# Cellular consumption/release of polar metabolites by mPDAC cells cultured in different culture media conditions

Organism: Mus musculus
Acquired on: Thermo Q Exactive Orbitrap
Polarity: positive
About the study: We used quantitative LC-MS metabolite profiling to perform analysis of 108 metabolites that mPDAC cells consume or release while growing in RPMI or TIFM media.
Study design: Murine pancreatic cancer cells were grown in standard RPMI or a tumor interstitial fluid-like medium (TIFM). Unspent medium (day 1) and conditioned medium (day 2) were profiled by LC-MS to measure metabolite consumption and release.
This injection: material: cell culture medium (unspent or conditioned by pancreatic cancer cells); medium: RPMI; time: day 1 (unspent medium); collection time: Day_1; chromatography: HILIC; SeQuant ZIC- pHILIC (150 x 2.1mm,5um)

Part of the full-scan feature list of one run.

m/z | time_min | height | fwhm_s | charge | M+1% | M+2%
130.159 | 0.16 | 1.6e6 | 100 | - | - | -
81.045 | 0.59 | 1.2e6 | 39 | - | - | -
83.061 | 0.97 | 1.4e6 | 19 | - | - | -
104.071 | 1.01 | 4.2e6 | 9 | - | - | -
81.045 | 1.18 | 1.1e6 | 7 | - | - | -
83.061 | 1.38 | 1.4e6 | 27 | - | - | -
144.983 | 1.56 | 6.7e5 | 102 | - | - | -
83.061 | 1.66 | 1.4e6 | 30 | - | - | -
81.045 | 1.66 | 1.3e6 | 36 | - | - | -
104.071 | 1.68 | 4.8e6 | 29 | - | - | -
784.688 | 1.80 | 1.8e6 | 20 | - | - | -
72.703 | 1.80 | 1.8e6 | 6 | - | - | -
660.578 | 1.80 | 1.5e6 | 18 | 1 | 57 | -
669.641 | 1.80 | 1.4e6 | 13 | - | - | -
638.310 | 1.80 | 9.8e5 | 14 | - | - | -
628.552 | 1.80 | 6.7e5 | 16 | - | - | -
673.671 | 1.82 | 3.6e6 | 14 | - | - | -
934.641 | 1.82 | 2.7e6 | 12 | 1 | 78 | 26
807.668 | 1.82 | 1.4e6 | 12 | - | - | -
782.569 | 1.82 | 9.4e5 | 17 | - | - | -
674.683 | 1.82 | 8.7e5 | 12 | - | - | -
75.608 | 1.82 | 8.7e5 | 11 | - | - | -
654.333 | 1.84 | 3.9e7 | 13 | 1 | 35 | 8
680.480 | 1.84 | 1.9e7 | 11 | 1 | 47 | 14
638.337 | 1.84 | 1.1e7 | 12 | 1 | 32 | 8
813.715 | 1.84 | 7.0e6 | 16 | 1 | 14 | -
671.657 | 1.84 | 3.0e6 | 14 | - | - | -
800.651 | 1.84 | 3.0e6 | 22 | - | - | -
663.454 | 1.84 | 2.8e6 | 12 | 1 | 49 | -
675.687 | 1.84 | 2.7e6 | 12 | - | - | -
548.302 | 1.84 | 2.1e6 | 13 | 1 | 36 | -
586.542 | 1.84 | 2.0e6 | 19 | 1 | 37 | -
895.705 | 1.84 | 2.0e6 | 17 | - | - | -
480.317 | 1.84 | 1.2e6 | 11 | - | - | -
645.650 | 1.84 | 1.1e6 | 15 | - | - | -
91.521 | 1.84 | 9.9e5 | 15 | - | - | -
419.316 | 1.84 | 9.7e5 | 14 | - | - | -
834.601 | 1.84 | 8.4e5 | 19 | 1 | 49 | -
424.109 | 1.84 | 8.0e5 | 6 | - | - | -
670.653 | 1.84 | 7.9e5 | 16 | - | - | -
88.966 | 1.84 | 7.5e5 | 9 | - | - | -
70.925 | 1.84 | 6.9e5 | 9 | - | - | -
430.390 | 1.84 | 6.6e5 | 15 | - | - | -
420.320 | 1.84 | 6.4e5 | 6 | - | - | -
826.718 | 1.86 | 5.3e7 | 17 | 1 | 17 | -
796.680 | 1.86 | 1.5e7 | 16 | 1 | 54 | -
785.691 | 1.86 | 5.9e6 | 19 | 1 | 11 | -
781.660 | 1.86 | 5.6e6 | 19 | - | - | -
755.653 | 1.86 | 5.0e6 | 22 | 1 | 11 | -
809.683 | 1.86 | 4.2e6 | 13 | 1 | 52 | -
783.676 | 1.86 | 4.1e6 | 19 | - | - | -
741.640 | 1.86 | 4.0e6 | 21 | - | - | -
391.285 | 1.86 | 3.8e6 | 14 | 1 | 25 | -
778.641 | 1.86 | 3.1e6 | 17 | - | - | -
820.679 | 1.86 | 2.7e6 | 12 | - | - | -
637.305 | 1.86 | 2.7e6 | 13 | - | - | -
770.672 | 1.86 | 2.7e6 | 17 | 1 | 14 | -
810.600 | 1.86 | 2.4e6 | 19 | 1 | 56 | -
91.857 | 1.86 | 2.4e6 | 16 | - | - | -
810.558 | 1.86 | 2.4e6 | 15 | - | - | -
677.702 | 1.86 | 1.4e6 | 19 | - | - | -
753.638 | 1.86 | 1.3e6 | 20 | - | - | -
856.755 | 1.86 | 1.1e6 | 15 | - | - | -
799.644 | 1.86 | 1.1e6 | 17 | - | - | -
854.583 | 1.86 | 1.0e6 | 14 | - | - | -
82.514 | 1.86 | 8.3e5 | 14 | - | - | -
672.668 | 1.86 | 8.1e5 | 14 | - | - | -
731.619 | 1.86 | 7.6e5 | 13 | - | - | -
836.615 | 1.86 | 7.2e5 | 21 | 1 | 59 | -
458.421 | 1.86 | 6.6e5 | 14 | - | - | -
244.191 | 1.86 | 6.5e5 | 19 | - | - | -
688.608 | 1.86 | 6.5e5 | 14 | 1 | 56 | -
824.702 | 1.88 | 6.9e7 | 17 | 1 | 26 | -
822.687 | 1.88 | 3.5e7 | 16 | 1 | 62 | -
798.695 | 1.88 | 2.8e7 | 17 | 1 | 22 | -
828.733 | 1.88 | 2.7e7 | 17 | 1 | 10 | 23
742.637 | 1.88 | 2.0e7 | 20 | 1 | 41 | 13
779.644 | 1.88 | 9.8e6 | 19 | 1 | 18 | -
532.441 | 1.88 | 8.6e6 | 14 | 1 | 33 | 5
811.699 | 1.88 | 7.1e6 | 15 | 1 | 26 | -
590.427 | 1.88 | 6.8e6 | 15 | 1 | 34 | 9
634.453 | 1.88 | 6.6e6 | 15 | 1 | 37 | 8
546.401 | 1.88 | 6.4e6 | 15 | 1 | 34 | 10
502.375 | 1.88 | 5.0e6 | 17 | 1 | 44 | 7
795.676 | 1.88 | 4.2e6 | 16 | - | - | -
91.633 | 1.88 | 3.0e6 | 17 | - | - | -
815.730 | 1.88 | 2.8e6 | 15 | - | - | -
766.531 | 1.88 | 2.6e6 | 15 | 1 | 64 | -
794.665 | 1.88 | 2.5e6 | 15 | - | - | -
761.588 | 1.88 | 1.7e6 | 16 | - | - | -
647.665 | 1.88 | 1.7e6 | 13 | - | - | -
92.080 | 1.88 | 1.3e6 | 15 | - | - | -
777.632 | 1.88 | 1.3e6 | 16 | - | - | -
950.635 | 1.88 | 1.2e6 | 13 | - | - | -
621.311 | 1.88 | 1.2e6 | 12 | 1 | 35 | -
91.631 | 1.88 | 1.1e6 | 16 | - | - | -
159.563 | 1.88 | 1.1e6 | 7 | - | - | -
808.679 | 1.88 | 1.1e6 | 16 | - | - | -
786.600 | 1.88 | 9.3e5 | 20 | - | - | -
808.585 | 1.88 | 9.0e5 | 15 | 1 | 63 | -
91.855 | 1.88 | 8.9e5 | 16 | - | - | -
832.241 | 1.88 | 8.7e5 | 17 | - | - | -
833.242 | 1.88 | 8.1e5 | 14 | 1 | 78 | -
898.610 | 1.88 | 8.1e5 | 10 | - | - | -
819.676 | 1.88 | 7.8e5 | 12 | - | - | -
897.720 | 1.88 | 7.5e5 | 24 | - | - | -
463.333 | 1.88 | 7.5e5 | 13 | - | - | -
91.745 | 1.88 | 7.3e5 | 12 | - | - | -
800.710 | 1.90 | 1.9e7 | 17 | 1 | 6 | 12
821.683 | 1.90 | 1.1e7 | 16 | - | - | -
678.479 | 1.90 | 5.6e6 | 15 | 1 | 38 | -
458.348 | 1.90 | 4.3e6 | 16 | 1 | 29 | -
722.505 | 1.90 | 4.1e6 | 15 | 1 | 48 | 14
91.409 | 1.90 | 1.3e6 | 15 | - | - | -
88.743 | 1.90 | 1.2e6 | 16 | - | - | -
768.657 | 1.90 | 1.2e6 | 19 | 1 | 57 | -
492.325 | 1.90 | 1.1e6 | 13 | - | - | -
482.406 | 1.90 | 9.3e5 | 17 | 1 | 52 | -
88.967 | 1.90 | 8.7e5 | 12 | - | - | -
680.575 | 1.90 | 8.2e5 | 6 | - | - | -
793.662 | 1.90 | 7.8e5 | 12 | - | - | -
79.289 | 1.90 | 7.4e5 | 9 | - | - | -
320.316 | 1.90 | 7.2e5 | 22 | - | - | -
502.318 | 1.90 | 6.7e5 | 15 | - | - | -
906.259 | 1.90 | 6.7e5 | 15 | - | - | -
732.616 | 1.92 | 2.9e6 | 24 | - | - | -
782.672 | 1.92 | 1.5e6 | 20 | - | - | -
754.650 | 1.92 | 1.5e6 | 21 | - | - | -
788.616 | 1.92 | 1.5e6 | 19 | 1 | 57 | -
614.572 | 1.92 | 1.3e6 | 22 | 1 | 44 | -
799.743 | 1.92 | 1.3e6 | 22 | - | - | -
450.380 | 1.92 | 1.3e6 | 15 | - | - | -
787.707 | 1.92 | 1.1e6 | 19 | - | - | -
159.565 | 1.92 | 1.1e6 | 6 | - | - | -
811.561 | 1.92 | 9.8e5 | 15 | 1 | 29 | -
854.739 | 1.92 | 8.9e5 | 13 | - | - | -
504.432 | 1.92 | 8.5e5 | 20 | - | - | -
402.339 | 1.92 | 7.2e5 | 28 | - | - | -
784.584 | 1.92 | 6.9e5 | 17 | - | - | -
439.420 | 1.92 | 6.5e5 | 15 | - | - | -
783.573 | 1.92 | 6.5e5 | 9 | - | - | -
376.343 | 1.94 | 3.3e6 | 29 | 1 | 21 | -
394.353 | 1.94 | 2.3e6 | 20 | 1 | 32 | -
757.669 | 1.94 | 1.7e6 | 24 | - | - | -
438.380 | 1.94 | 1.6e6 | 13 | 1 | 27 | -
772.688 | 1.94 | 1.2e6 | 17 | - | - | -
370.296 | 1.94 | 1.0e6 | 16 | - | - | -
487.405 | 1.94 | 7.7e5 | 10 | - | - | -
526.433 | 1.94 | 7.7e5 | 14 | - | - | -
713.609 | 1.96 | 1.6e7 | 24 | - | - | -
390.322 | 1.96 | 8.4e6 | 22 | 1 | 26 | -
760.585 | 1.96 | 3.0e6 | 17 | - | - | -
414.322 | 1.96 | 2.6e6 | 17 | 1 | 26 | -
422.348 | 1.96 | 2.1e6 | 21 | 1 | 39 | -
793.757 | 1.96 | 1.8e6 | 22 | - | - | -
377.263 | 1.96 | 1.7e6 | 22 | - | - | -
359.316 | 1.96 | 1.3e6 | 40 | - | - | -
275.259 | 1.96 | 6.5e5 | 22 | - | - | -
348.311 | 1.98 | 5.9e6 | 29 | - | - | -
704.584 | 1.98 | 3.9e6 | 24 | 1 | 47 | 10
336.311 | 1.98 | 1.6e6 | 20 | 1 | 31 | -
733.619 | 1.98 | 1.4e6 | 23 | 1 | 26 | -
679.571 | 1.98 | 1.2e6 | 14 | - | - | -
760.647 | 1.98 | 1.0e6 | 17 | - | - | -
747.593 | 1.98 | 9.7e5 | 24 | 1 | 59 | -
838.630 | 1.98 | 6.7e5 | 20 | - | - | -
714.606 | 2.00 | 6.6e7 | 27 | 1 | 45 | 12
393.287 | 2.00 | 4.6e7 | 20 | 1 | 21 | -
350.327 | 2.00 | 2.5e6 | 21 | - | - | -
373.295 | 2.00 | 1.9e6 | 19 | 1 | 19 | -
768.538 | 2.00 | 1.3e6 | 14 | 1 | 49 | -
355.285 | 2.00 | 1.2e6 | 23 | - | - | -
79.398 | 2.00 | 8.7e5 | 22 | - | - | -
395.278 | 2.00 | 8.4e5 | 16 | - | - | -
364.343 | 2.00 | 7.6e5 | 17 | - | - | -
652.542 | 2.00 | 7.3e5 | 17 | - | - | -
686.574 | 2.02 | 8.6e7 | 24 | 1 | 41 | 10
691.529 | 2.02 | 3.1e6 | 26 | 1 | 42 | -
719.561 | 2.02 | 2.9e6 | 29 | 1 | 44 | 15
79.400 | 2.02 | 2.7e6 | 23 | - | - | -
703.576 | 2.02 | 1.5e6 | 20 | - | - | -
79.511 | 2.02 | 1.2e6 | 24 | - | - | -
281.139 | 2.02 | 7.9e5 | 24 | - | - | -
792.754 | 2.02 | 7.9e5 | 16 | - | - | -
690.533 | 2.02 | 7.6e5 | 23 | - | - | -
449.349 | 2.02 | 7.2e5 | 20 | - | - | -
769.506 | 2.02 | 6.4e5 | 7 | - | - | -
432.239 | 2.04 | 2.7e7 | 21 | 1 | 26 | 6
685.577 | 2.04 | 2.1e7 | 24 | - | - | -
415.212 | 2.04 | 1.8e7 | 21 | 1 | 25 | 7
376.260 | 2.04 | 6.1e6 | 22 | - | - | -
658.543 | 2.04 | 3.7e6 | 20 | - | - | -
76.285 | 2.04 | 3.6e6 | 8 | - | - | -
331.285 | 2.04 | 2.3e6 | 34 | 1 | 21 | -
387.181 | 2.04 | 1.7e6 | 19 | 1 | 26 | -
770.501 | 2.04 | 1.6e6 | 16 | 1 | 55 | -
374.308 | 2.04 | 1.6e6 | 22 | - | - | -
76.396 | 2.04 | 1.5e6 | 23 | - | - | -
717.615 | 2.04 | 1.5e6 | 24 | - | - | -
380.338 | 2.04 | 1.3e6 | 19 | - | - | -
313.274 | 2.04 | 1.2e6 | 33 | - | - | -
76.284 | 2.04 | 1.0e6 | 22 | - | - | -
375.311 | 2.04 | 1.0e6 | 19 | - | - | -
392.338 | 2.04 | 9.9e5 | 15 | 1 | 28 | -
76.174 | 2.04 | 9.6e5 | 22 | - | - | -
700.590 | 2.04 | 6.9e5 | 26 | - | - | -
404.207 | 2.05 | 5.6e6 | 19 | - | - | -
404.220 | 2.05 | 1.4e6 | 17 | - | - | -
387.194 | 2.05 | 7.7e5 | 22 | - | - | -
718.565 | 2.05 | 6.5e5 | 27 | - | - | -
292.285 | 2.07 | 1.4e6 | 19 | 1 | 30 | -
279.160 | 2.07 | 1.1e6 | 24 | - | - | -
349.315 | 2.07 | 1.1e6 | 26 | - | - | -
159.569 | 2.07 | 6.8e5 | 13 | - | - | -
659.546 | 2.09 | 1.8e6 | 21 | - | - | -
306.301 | 2.09 | 1.3e6 | 21 | - | - | -
362.291 | 2.09 | 1.3e6 | 19 | - | - | -
657.546 | 2.09 | 1.1e6 | 16 | - | - | -
570.356 | 2.09 | 8.7e5 | 16 | - | - | -
790.548 | 2.09 | 7.1e5 | 26 | - | - | -
798.533 | 2.09 | 7.0e5 | 16 | - | - | -
651.539 | 2.11 | 1.5e6 | 24 | - | - | -
405.211 | 2.11 | 1.5e6 | 17 | 1 | 16 | -
437.194 | 2.11 | 8.0e5 | 22 | - | - | -
524.373 | 2.13 | 2.4e6 | 23 | 1 | 28 | -
316.212 | 2.13 | 8.0e5 | 13 | - | - | -
544.341 | 2.15 | 2.3e6 | 23 | 1 | 36 | -
501.371 | 2.15 | 6.9e5 | 13 | - | - | -
496.341 | 2.17 | 4.6e6 | 21 | - | - | -
544.413 | 2.17 | 9.7e5 | 20 | - | - | -
546.428 | 2.19 | 1.0e6 | 23 | - | - | -
520.341 | 2.19 | 8.3e5 | 23 | 1 | 30 | -
522.357 | 2.21 | 3.2e6 | 23 | 1 | 28 | -
452.285 | 2.23 | 1.9e6 | 39 | - | - | -
497.344 | 2.23 | 1.2e6 | 22 | - | - | -
494.325 | 2.23 | 8.8e5 | 21 | 1 | 26 | -
388.255 | 2.33 | 1.1e6 | 12 | 1 | 21 | -
410.327 | 2.39 | 2.1e6 | 13 | 1 | 24 | -
244.191 | 2.39 | 8.8e5 | 13 | 1 | 22 | -
344.228 | 2.41 | 1.6e6 | 11 | 1 | 18 | -
300.202 | 2.47 | 2.6e6 | 8 | 1 | 16 | 15
283.176 | 2.47 | 7.7e5 | 7 | - | - | -
192.160 | 2.49 | 3.0e7 | 8 | 1 | 10 | -
299.149 | 2.49 | 8.1e5 | 10 | 1 | 20 | -
256.176 | 2.51 | 3.8e6 | 7 | 1 | 11 | 2
239.149 | 2.51 | 3.0e6 | 7 | 1 | 12 | -
256.166 | 2.51 | 1.3e6 | 13 | 1 | 14 | -
174.149 | 2.51 | 1.3e6 | 8 | 1 | 8 | -
261.122 | 2.51 | 8.3e5 | 13 | 1 | 11 | -
239.140 | 2.53 | 4.8e6 | 13 | 1 | 14 | -
195.123 | 2.55 | 2.5e6 | 11 | 1 | 8 | -
212.150 | 2.55 | 1.3e6 | 11 | - | - | -
105.043 | 2.55 | 1.1e6 | 77 | - | - | -
353.267 | 2.57 | 1.5e6 | 26 | 1 | 20 | -
381.298 | 2.57 | 1.1e6 | 22 | 1 | 22 | -
212.096 | 2.59 | 1.2e7 | 51 | 1 | 8 | 4
194.085 | 2.59 | 7.8e5 | 48 | - | - | -
190.108 | 2.63 | 2.5e6 | 47 | 1 | 9 | -
336.361 | 2.63 | 1.4e6 | 35 | - | - | -
104.071 | 2.67 | 6.6e6 | 13 | - | - | -
104.071 | 2.75 | 6.6e6 | 8 | 1 | 4 | -
198.053 | 2.75 | 1.7e6 | 15 | 1 | 6 | -
222.053 | 2.75 | 1.7e6 | 15 | 1 | 8 | -
181.026 | 2.75 | 1.0e6 | 15 | 1 | 6 | -
151.097 | 2.83 | 6.8e5 | 16 | 1 | 7 | -
168.123 | 2.85 | 6.8e5 | 15 | 1 | 8 | -
309.134 | 2.89 | 7.1e6 | 16 | - | - | -
104.071 | 3.05 | 5.8e6 | 29 | - | - | -
129.076 | 3.19 | 7.9e6 | 10 | - | - | -
202.181 | 3.50 | 7.5e6 | 8 | 1 | 10 | -
169.134 | 3.50 | 7.8e5 | 7 | - | - | -
309.134 | 3.52 | 3.3e7 | 7 | - | - | -
163.118 | 3.52 | 1.2e7 | 6 | 1 | 1 | 4
239.140 | 3.52 | 6.7e6 | 8 | 1 | 13 | -
124.087 | 3.52 | 4.3e6 | 6 | 1 | 5 | -
308.131 | 3.52 | 2.4e6 | 7 | - | - | -
190.128 | 3.52 | 1.6e6 | 6 | - | - | -
256.166 | 3.52 | 1.6e6 | 8 | 1 | 19 | -
311.130 | 3.52 | 1.3e6 | 7 | - | - | -
141.079 | 3.52 | 1.2e6 | 7 | - | - | -
188.121 | 3.52 | 1.1e6 | 6 | 1 | 19 | -
207.124 | 3.52 | 8.7e5 | 269 | - | - | -
129.076 | 3.53 | 2.8e8 | 6 | - | - | -
123.056 | 3.53 | 1.8e8 | 6 | 1 | 6 | -
128.072 | 3.53 | 1.1e7 | 6 | - | - | -
131.091 | 3.53 | 5.6e6 | 7 | - | - | -
171.150 | 3.53 | 4.3e6 | 11 | 1 | 8 | -
149.102 | 3.53 | 2.6e6 | 6 | - | - | -
170.102 | 3.53 | 2.3e6 | 6 | - | - | -
130.073 | 3.53 | 1.7e6 | 6 | - | - | -
83.061 | 3.53 | 1.6e6 | 73 | 1 | 6 | 20
164.082 | 3.53 | 1.4e6 | 6 | - | - | -
113.071 | 3.53 | 1.2e6 | 5 | - | - | -
124.053 | 3.53 | 1.1e6 | 6 | - | - | -
125.071 | 3.53 | 8.8e5 | 8 | - | - | -
204.123 | 3.53 | 7.7e5 | 7 | - | - | -
310.132 | 3.53 | 6.5e5 | 7 | 1 | 32 | -
118.087 | 3.55 | 3.3e6 | 153 | - | - | -
161.092 | 3.55 | 1.0e6 | 17 | - | - | -
167.093 | 3.57 | 2.4e6 | 8 | 1 | 7 | -
196.070 | 3.59 | 2.6e6 | 10 | - | - | -
190.050 | 3.59 | 1.0e6 | 8 | 1 | 11 | -
144.983 | 3.65 | 8.3e6 | 17 | 1 | 3 | 39
175.109 | 3.67 | 1.3e6 | 11 | - | - | -
355.064 | 3.74 | 2.6e6 | 15 | 1 | 21 | 4
166.072 | 3.80 | 1.2e6 | 12 | - | - | -
170.075 | 4.04 | 6.8e5 | 14 | - | - | -
170.073 | 4.06 | 8.1e5 | 10 | - | - | -
150.113 | 4.08 | 9.4e5 | 14 | 1 | 8 | -
170.082 | 4.10 | 1.3e8 | 13 | 1 | 9 | -
152.071 | 4.10 | 1.4e7 | 14 | 1 | 8 | -
134.060 | 4.10 | 2.5e6 | 12 | 1 | 7 | -
274.055 | 4.10 | 1.3e6 | 14 | 1 | 8 | 4
196.078 | 4.12 | 1.3e6 | 13 | 1 | 8 | -
104.071 | 4.14 | 5.9e6 | 29 | - | - | -
139.051 | 4.18 | 9.8e5 | 12 | 1 | 8 | -
104.071 | 4.36 | 5.5e6 | 17 | - | - | -
232.118 | 4.44 | 3.0e6 | 17 | 1 | 10 | 1
283.123 | 4.52 | 1.9e7 | 17 | 1 | 0 | 1
282.120 | 4.52 | 1.4e6 | 16 | - | - | -
146.064 | 4.52 | 1.2e6 | 16 | - | - | -
181.109 | 4.52 | 6.5e5 | 15 | - | - | -
74.097 | 4.66 | 8.8e5 | 187 | - | - | -
104.071 | 4.72 | 5.9e6 | 10 | - | - | -
294.155 | 4.76 | 1.2e6 | 21 | 1 | 12 | 2
325.129 | 4.80 | 2.1e6 | 18 | - | - | -
120.104 | 4.80 | 1.3e6 | 13 | - | - | -
141.079 | 4.86 | 1.8e7 | 15 | - | - | -
117.085 | 4.90 | 7.6e5 | 4 | - | - | -
181.109 | 5.03 | 1.5e6 | 13 | - | - | -
88.076 | 5.05 | 1.3e6 | 8 | 1 | 5 | -
83.061 | 5.07 | 1.6e6 | 65 | - | - | -
114.066 | 5.09 | 9.7e5 | 6 | - | - | -
118.082 | 5.15 | 7.6e5 | 14 | 1 | 5 | -
117.085 | 5.17 | 8.8e7 | 14 | 1 | 3 | -
229.149 | 5.17 | 3.7e6 | 19 | - | - | -
149.102 | 5.17 | 1.3e6 | 14 | - | - | -
220.118 | 5.19 | 8.8e6 | 19 | 1 | 9 | 1
233.163 | 5.19 | 3.4e6 | 12 | 1 | 8 | -
242.100 | 5.19 | 6.6e5 | 18 | 1 | 13 | -
328.140 | 5.23 | 8.4e6 | 22 | 1 | 15 | 3
310.129 | 5.25 | 1.6e6 | 19 | 1 | 18 | -
245.096 | 5.35 | 3.7e6 | 17 | 1 | 10 | 5
410.175 | 5.39 | 1.0e6 | 12 | 1 | 22 | -
227.085 | 5.39 | 7.7e5 | 16 | 1 | 8 | 7
404.219 | 5.41 | 6.6e5 | 18 | 1 | 28 | 10
207.113 | 5.43 | 3.2e6 | 18 | 1 | 14 | -
166.087 | 5.45 | 1.8e8 | 17 | 1 | 10 | -
120.081 | 5.45 | 1.6e7 | 16 | 1 | 8 | -
175.117 | 5.47 | 1.8e6 | 14 | - | - | -
190.087 | 5.47 | 7.2e5 | 17 | 1 | 17 | -
166.094 | 5.49 | 1.3e6 | 18 | - | - | -
166.080 | 5.51 | 1.3e6 | 16 | - | - | -
182.103 | 5.53 | 9.4e5 | 17 | - | - | -
150.086 | 5.75 | 1.8e6 | 18 | - | - | -
277.148 | 5.75 | 1.2e6 | 25 | - | - | -
294.155 | 5.79 | 4.4e7 | 26 | 1 | 13 | 2
276.145 | 5.81 | 9.2e6 | 25 | - | - | -
345.088 | 5.83 | 6.9e6 | 29 | 1 | 22 | -
104.071 | 5.83 | 6.8e6 | 92 | - | - | -
205.072 | 5.89 | 7.1e5 | 16 | - | - | -
164.045 | 5.90 | 2.9e6 | 14 | - | - | -
142.063 | 5.92 | 4.3e7 | 17 | - | - | -
245.127 | 5.92 | 1.1e6 | 14 | - | - | -
130.159 | 5.96 | 3.8e6 | 30 | 1 | 9 | -
273.158 | 6.00 | 5.9e6 | 12 | 1 | 7 | -
86.097 | 6.04 | 1.4e7 | 6 | - | - | -
132.095 | 6.06 | 9.7e5 | 12 | - | - | -
132.097 | 6.08 | 4.6e6 | 6 | - | - | -
219.126 | 6.10 | 2.9e6 | 15 | - | - | -
132.119 | 6.10 | 1.3e6 | 7 | - | - | -
132.084 | 6.10 | 1.1e6 | 11 | - | - | -
74.097 | 6.10 | 6.9e5 | 54 | - | - | -
132.102 | 6.14 | 6.5e8 | 14 | 1 | 7 | -
86.097 | 6.14 | 2.3e7 | 7 | 1 | 4 | -
370.234 | 6.14 | 2.9e6 | 14 | - | - | -
194.085 | 6.14 | 2.7e6 | 18 | 1 | 7 | 5
133.100 | 6.14 | 1.8e6 | 15 | 1 | 10 | -
343.190 | 6.14 | 1.6e6 | 15 | 1 | 18 | -
209.093 | 6.14 | 7.1e5 | 14 | - | - | -
173.129 | 6.16 | 9.5e6 | 14 | 1 | 9 | -
138.122 | 6.16 | 2.5e6 | 15 | - | - | -
132.093 | 6.18 | 7.1e5 | 17 | - | - | -
132.114 | 6.20 | 6.7e5 | 13 | - | - | -
86.097 | 6.22 | 1.9e7 | 7 | - | - | -
132.116 | 6.22 | 1.4e6 | 12 | - | - | -
81.045 | 6.22 | 1.3e6 | 113 | 1 | 4 | -
132.090 | 6.22 | 9.8e5 | 12 | - | - | -
268.134 | 6.22 | 7.6e5 | 14 | - | - | -
172.117 | 6.24 | 8.2e5 | 137 | - | - | -
289.119 | 6.30 | 8.6e5 | 21 | - | - | -
172.054 | 6.30 | 7.8e5 | 18 | - | - | -
104.071 | 6.36 | 7.4e6 | 18 | - | - | -
338.342 | 6.44 | 2.3e6 | 331 | 1 | 26 | -
204.123 | 6.44 | 6.6e5 | 14 | - | - | -
276.196 | 6.46 | 1.3e6 | 222 | - | - | -
116.064 | 6.46 | 1.1e6 | 12 | - | - | -
167.093 | 6.48 | 9.6e6 | 16 | - | - | -
127.073 | 6.48 | 6.7e5 | 13 | - | - | -
86.097 | 6.50 | 2.1e7 | 6 | - | - | -
